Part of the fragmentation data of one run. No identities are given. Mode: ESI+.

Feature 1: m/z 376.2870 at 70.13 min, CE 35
164.805:9 210.250:13 243.030:13 269.203:8 275.235:9 315.323:8 331.271:9 333.307:14 334.969:25 340.415:43 341.069:12 344.865:8 358.420:100 359.319:74

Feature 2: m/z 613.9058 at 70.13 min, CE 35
253.186:19 309.213:21 365.269:31 409.465:25 413.130:21 483.039:18 484.204:18 525.290:18 553.361:32 569.429:22 578.659:29 583.309:23 595.441:100 596.284:91

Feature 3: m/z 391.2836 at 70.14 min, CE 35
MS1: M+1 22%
148.965:100 150.027:27 167.122:8 167.909:9 261.131:6 278.321:6 279.225:7 279.993:14 316.189:5 325.758:6 351.896:4 356.753:3 374.428:22 375.206:13

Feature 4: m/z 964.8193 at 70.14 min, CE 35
418.228:63 504.423:100 904.375:86 928.737:91 945.160:78 947.337:95

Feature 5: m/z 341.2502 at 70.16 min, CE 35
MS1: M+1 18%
121.010:3 134.980:3 149.173:2 209.051:3 305.218:5 323.211:100

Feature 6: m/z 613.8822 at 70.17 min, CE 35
295.151:21 309.164:30 358.023:20 453.283:28 455.382:32 469.819:40 481.201:41 499.955:27 533.447:24 539.449:46 559.262:42 578.192:42 595.655:100 596.538:40

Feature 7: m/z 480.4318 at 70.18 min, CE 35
147.029:12 281.215:15 321.146:22 334.390:17 380.255:17 391.358:21 402.155:11 415.162:13 420.082:45 422.484:14 433.990:19 445.164:38 462.242:100 463.240:52

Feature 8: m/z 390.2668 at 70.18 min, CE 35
137.032:7 156.997:14 168.818:10 261.222:7 307.028:8 313.121:12 330.105:16 332.390:11 341.238:100 343.153:8 354.767:12 355.385:8 372.336:42 373.131:22

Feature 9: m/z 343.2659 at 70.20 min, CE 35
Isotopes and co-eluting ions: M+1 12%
282.304:3 307.283:5 325.232:100

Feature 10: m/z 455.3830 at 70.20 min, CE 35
193.077:33 241.163:38 249.227:47 267.255:33 297.056:34 309.081:46 323.251:44 325.113:92 339.408:37 381.232:63 383.360:52 395.328:46 409.072:50 437.208:100

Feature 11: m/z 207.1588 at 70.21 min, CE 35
88.923:17 101.015:2 133.034:51 137.048:2 145.049:30 150.974:100 160.965:3 165.022:2 179.110:3 189.092:11 190.996:5

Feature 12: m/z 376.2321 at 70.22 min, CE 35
151.138:12 193.143:15 240.908:10 264.941:9 318.133:8 325.329:19 327.067:10 328.248:7 340.111:14 341.183:34 347.809:8 352.425:10 358.284:100 359.146:19

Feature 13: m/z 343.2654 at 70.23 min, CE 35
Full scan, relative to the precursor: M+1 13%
282.270:6 307.233:4 325.216:100

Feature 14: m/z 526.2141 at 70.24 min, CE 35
186.158:91 282.101:62 311.093:57 334.081:63 393.988:42 411.484:70 465.191:57 466.278:100 468.358:72 470.195:42 480.421:47 482.402:71 507.717:55 508.912:86

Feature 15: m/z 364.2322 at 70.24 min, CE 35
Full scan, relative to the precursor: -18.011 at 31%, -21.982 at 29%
141.144:9 162.807:12 205.128:10 222.093:13 259.151:8 275.130:15 287.107:8 294.199:12 306.127:11 320.026:8 328.926:27 336.087:15 346.157:100 347.318:10

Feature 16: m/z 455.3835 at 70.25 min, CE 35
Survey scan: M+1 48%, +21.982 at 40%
193.057:23 211.151:21 228.271:26 269.242:20 297.225:59 325.125:40 339.353:21 367.215:52 381.362:33 395.223:18 397.128:25 414.038:25 437.285:100 438.338:16

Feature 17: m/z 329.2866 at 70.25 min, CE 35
136.909:13 174.943:9 181.163:8 182.916:9 197.121:9 239.061:8 250.829:31 252.937:72 255.094:31 271.082:9 283.192:24 287.792:12 297.288:14 311.227:100

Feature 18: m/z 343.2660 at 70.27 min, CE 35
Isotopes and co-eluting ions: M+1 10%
282.351:9 307.225:4 325.224:100

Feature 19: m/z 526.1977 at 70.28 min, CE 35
235.253:48 299.195:34 381.223:52 423.338:50 424.184:36 436.146:49 466.795:84 479.984:59 485.128:54 496.181:29 504.668:35 507.955:100 508.607:59 509.211:36

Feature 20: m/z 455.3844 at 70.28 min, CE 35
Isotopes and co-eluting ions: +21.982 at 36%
209.131:14 253.172:16 281.348:14 295.260:23 307.284:12 323.212:22 325.080:13 335.370:18 367.207:21 375.408:13 395.339:21 409.227:15 419.840:18 437.294:100

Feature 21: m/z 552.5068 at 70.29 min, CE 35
280.202:44 325.059:38 378.078:43 390.331:40 452.387:34 472.968:34 492.262:40 493.689:37 494.439:60 506.191:53 517.238:40 533.431:30 534.123:100 535.057:60

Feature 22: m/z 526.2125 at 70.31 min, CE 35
225.186:29 327.391:33 412.282:27 418.354:26 441.361:29 465.414:33 466.247:30 467.320:78 479.948:34 487.417:24 491.077:36 507.681:36 508.491:100 509.374:40

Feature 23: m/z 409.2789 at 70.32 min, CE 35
192.998:8 235.111:9 237.060:8 251.135:17 309.343:9 321.296:8 349.258:19 351.168:38 367.277:11 373.390:23 390.442:45 391.309:100 392.320:14 393.222:11

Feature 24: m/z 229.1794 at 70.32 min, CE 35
94.865:3 96.060:3 97.045:3 109.099:2 109.966:3 148.076:2 152.108:3 175.215:7 176.128:57 193.161:10 194.160:100 210.218:16 211.198:81 212.142:63

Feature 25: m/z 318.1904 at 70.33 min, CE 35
97.052:9 109.070:8 137.081:8 156.859:9 169.048:16 202.816:7 241.307:9 254.734:7 276.864:20 282.111:31 283.158:40 287.150:11 300.281:60 301.066:100

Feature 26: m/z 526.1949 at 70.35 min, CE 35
265.232:42 292.297:39 306.044:25 356.248:21 380.133:23 397.139:50 438.310:29 465.397:27 479.740:42 484.685:49 491.048:49 507.578:100 508.437:63 509.194:67

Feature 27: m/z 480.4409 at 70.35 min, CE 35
169.206:10 294.265:9 362.128:12 364.408:9 378.400:13 406.199:8 421.267:16 422.447:9 426.500:16 431.049:10 435.192:8 442.216:15 462.240:100 463.418:67

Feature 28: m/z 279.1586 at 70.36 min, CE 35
133.108:15 135.096:11 147.135:12 148.978:46 177.130:16 179.070:14 193.026:36 204.916:100 221.167:64 235.050:85 243.151:14 250.968:15 261.070:82 263.209:40

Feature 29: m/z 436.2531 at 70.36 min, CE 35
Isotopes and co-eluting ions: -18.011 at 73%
139.077:14 141.168:11 283.879:10 307.172:24 311.139:11 335.207:10 347.013:10 360.095:13 366.381:14 395.107:14 400.811:13 401.491:12 418.064:100 418.958:10

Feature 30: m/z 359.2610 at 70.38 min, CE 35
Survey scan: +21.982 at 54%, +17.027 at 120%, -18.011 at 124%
120.975:4 197.246:3 236.953:3 247.290:4 251.108:5 255.321:4 270.942:5 299.203:3 303.336:3 313.195:6 323.223:10 327.336:3 341.130:100 342.018:5

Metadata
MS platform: LTQ-FT (Thermo Fisher Scientific)
Sample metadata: a blank or control run
Data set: LC-MS analysis of parsley
